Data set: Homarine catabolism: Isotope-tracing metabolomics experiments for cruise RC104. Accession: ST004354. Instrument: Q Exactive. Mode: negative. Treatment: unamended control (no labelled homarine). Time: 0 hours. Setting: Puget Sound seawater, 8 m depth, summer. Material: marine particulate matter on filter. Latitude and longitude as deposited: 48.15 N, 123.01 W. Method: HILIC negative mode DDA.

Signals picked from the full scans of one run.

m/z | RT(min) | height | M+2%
109.003 | 24.13 | 1.7e5 | -
162.030 | 24.13 | 1.3e5 | -
61.115 | 24.14 | 2.2e5 | -
83.993 | 24.14 | 1.2e5 | -
100.003 | 24.16 | 4.3e5 | -
107.043 | 24.16 | 2.3e5 | -
65.997 | 24.17 | 1.1e6 | -
74.023 | 24.17 | 1.1e6 | -
131.035 | 24.17 | 3.1e5 | -
97.039 | 24.19 | 1.1e6 | -
176.046 | 24.21 | 2.1e5 | -
61.017 | 24.24 | 1.6e5 | -
96.959 | 24.27 | 3.0e5 | -
131.035 | 24.27 | 2.5e5 | -
74.023 | 24.29 | 9.7e5 | -
176.046 | 24.33 | 1.9e5 | -
156.942 | 24.37 | 5.9e5 | -
141.965 | 24.37 | 1.4e5 | -
61.001 | 24.41 | 2.7e5 | -
176.046 | 24.46 | 1.7e5 | -
114.985 | 24.46 | 1.1e5 | -
142.962 | 24.49 | 1.4e5 | -
61.017 | 24.51 | 2.5e5 | -
61.115 | 24.53 | 2.3e5 | -
97.039 | 24.55 | 1.1e6 | -
176.046 | 24.55 | 2.0e5 | -
80.024 | 24.55 | 9.0e4 | -
131.035 | 24.58 | 3.1e5 | -
138.038 | 24.60 | 8.9e4 | -
61.001 | 24.64 | 4.3e5 | -
230.924 | 24.64 | 1.1e5 | -
118.003 | 24.64 | 8.9e4 | -
112.022 | 24.64 | 8.4e4 | -
151.014 | 24.66 | 9.1e4 | -
357.884 | 24.66 | 8.9e4 | -
590.802 | 24.67 | 8.9e4 | -
85.028 | 24.67 | 8.7e4 | -
92.049 | 24.69 | 1.0e5 | -
153.066 | 24.69 | 9.6e4 | -
112.003 | 24.71 | 2.7e5 | -
103.002 | 24.71 | 8.5e4 | -
61.115 | 24.73 | 2.6e5 | -
151.025 | 24.73 | 1.1e5 | -
163.050 | 24.73 | 1.0e5 | -
144.019 | 24.73 | 9.6e4 | -
75.019 | 24.73 | 8.6e4 | -
178.025 | 24.73 | 8.6e4 | -
126.038 | 24.73 | 8.5e4 | -
96.987 | 24.74 | 1.9e6 | -
93.044 | 24.74 | 8.4e4 | -
313.902 | 24.76 | 9.0e4 | -
251.919 | 24.76 | 8.7e4 | -
61.017 | 24.77 | 5.9e5 | -
61.036 | 24.77 | 1.6e5 | -
61.016 | 24.77 | 1.4e5 | -
463.848 | 24.77 | 8.5e4 | -
61.115 | 24.80 | 3.3e5 | -
496.336 | 24.84 | 1.1e5 | -
304.901 | 24.84 | 1.0e5 | -
610.823 | 24.84 | 9.1e4 | -
169.061 | 24.86 | 9.0e4 | -
216.088 | 24.86 | 8.5e4 | -
217.072 | 24.87 | 9.5e4 | -
500.815 | 24.89 | 9.9e4 | -
125.071 | 24.91 | 9.1e4 | -
261.918 | 24.94 | 9.3e4 | -
